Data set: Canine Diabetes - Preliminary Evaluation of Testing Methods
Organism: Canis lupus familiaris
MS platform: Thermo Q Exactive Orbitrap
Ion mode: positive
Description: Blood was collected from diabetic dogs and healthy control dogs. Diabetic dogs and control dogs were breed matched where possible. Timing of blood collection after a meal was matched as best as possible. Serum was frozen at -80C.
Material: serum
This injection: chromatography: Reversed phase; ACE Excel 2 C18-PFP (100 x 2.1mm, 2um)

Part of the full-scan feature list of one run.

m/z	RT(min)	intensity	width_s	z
427.2657	10.47	7.6e5	3	1
405.2837	10.47	5.7e5	3	-
82.0221	10.47	5.1e5	9	-
242.6321	10.47	4.3e5	3	2
82.5371	10.47	2.9e5	5	-
387.2732	10.47	2.2e5	6	-
422.3105	10.47	1.5e5	3	-
222.1188	10.47	1.3e5	3	-
90.0085	10.47	8.6e4	36	-
118.0464	10.47	8.4e4	126	-
177.0781	10.48	3.7e5	3	-
207.1013	10.48	2.7e5	3	-
83.5169	10.48	1.8e5	8	-
255.1219	10.48	1.2e5	3	-
155.1063	10.49	2.3e5	9	-
289.1539	10.52	3.4e5	4	-
266.1720	10.55	6.4e5	3	-
130.0650	10.55	4.4e5	3	-
92.5223	10.55	3.2e5	12	-
182.5987	10.55	2.4e5	3	2
123.0488	10.56	8.8e5	243	-
210.0521	10.56	2.7e5	3	-
73.5316	10.56	1.5e5	10	-
289.1401	10.56	8.8e4	3	-
387.2730	10.58	3.9e5	3	1
405.2838	10.58	3.6e5	3	-
242.6322	10.58	2.9e5	3	-
422.3102	10.58	2.4e5	3	-
222.1189	10.58	1.5e5	3	-
230.1743	10.58	1.2e5	4	-
92.5223	10.60	2.9e5	7	-
323.1455	10.60	2.0e5	5	-
193.9732	10.60	1.8e5	83	-
235.1298	10.60	1.6e5	5	-
213.1479	10.60	1.2e5	5	-
318.1898	10.60	8.6e4	4	-
209.1531	10.61	1.8e5	3	-
90.5067	10.62	5.7e5	9	-
91.5045	10.62	2.2e5	43	-
89.0081	10.62	1.8e5	7	-
82.0221	10.64	5.0e5	7	-
102.0066	10.64	2.7e5	21	-
155.1427	10.64	1.7e5	14	-
82.5371	10.65	2.7e5	12	-
238.1431	10.65	2.4e5	3	-
214.1795	10.65	2.0e5	15	1
79.0178	10.65	1.7e5	18	-
95.0437	10.66	2.4e5	4	-
464.2819	10.66	1.9e5	5	1
199.1800	10.66	1.4e5	3	-
482.2926	10.66	1.2e5	5	1
215.1271	10.66	9.6e4	5	-
517.3301	10.66	7.8e4	5	-
237.0863	10.67	7.3e5	4	-
167.0699	10.67	1.2e5	4	-
256.1072	10.67	1.2e5	3	-
208.0801	10.69	5.1e5	3	-
295.1531	10.69	4.1e5	3	-
210.1848	10.69	3.8e5	4	-
236.1615	10.69	2.5e5	13	-
187.5669	10.69	1.6e5	3	-
73.5316	10.69	1.3e5	9	-
558.4202	10.72	2.4e5	6	1
232.1901	10.72	1.0e5	3	-
89.5066	10.73	1.0e6	20	-
92.5223	10.73	2.7e5	4	-
89.0081	10.73	1.6e5	6	-
82.0221	10.74	4.8e5	4	-
83.5168	10.74	1.8e5	11	-
398.3105	10.74	1.3e5	10	1
442.3367	10.74	1.2e5	10	1
353.2316	10.75	4.6e5	3	1
335.2207	10.75	4.3e5	3	1
216.6061	10.75	1.6e5	3	2
317.2102	10.75	1.2e5	3	-
90.5067	10.76	6.2e5	10	-
70.0125	10.76	5.6e5	7	-
82.5371	10.76	2.7e5	6	-
151.1114	10.76	9.9e4	4	-
311.1454	10.78	1.2e5	3	-
211.1321	10.78	8.9e4	7	-
92.5223	10.79	2.9e5	23	-
83.5168	10.79	1.7e5	4	-
327.1404	10.79	1.6e5	3	-
272.1284	10.79	9.9e4	3	-
500.3032	10.80	9.6e5	5	1
82.0220	10.80	4.7e5	4	-
482.2931	10.80	1.6e5	6	1
522.2848	10.80	1.5e5	5	1
99.0138	10.80	1.4e5	5	-
249.1475	10.80	1.4e5	4	-
538.2500	10.80	1.3e5	5	-
464.2820	10.80	1.2e5	6	-
82.5184	10.80	7.9e4	73	-
89.0080	10.82	1.6e5	5	-
517.3302	10.82	1.0e5	5	-
187.1259	10.86	2.2e5	4	-
225.9985	10.86	1.4e5	3	-
112.0755	10.87	5.0e5	3	-
148.5492	10.87	3.8e5	3	-
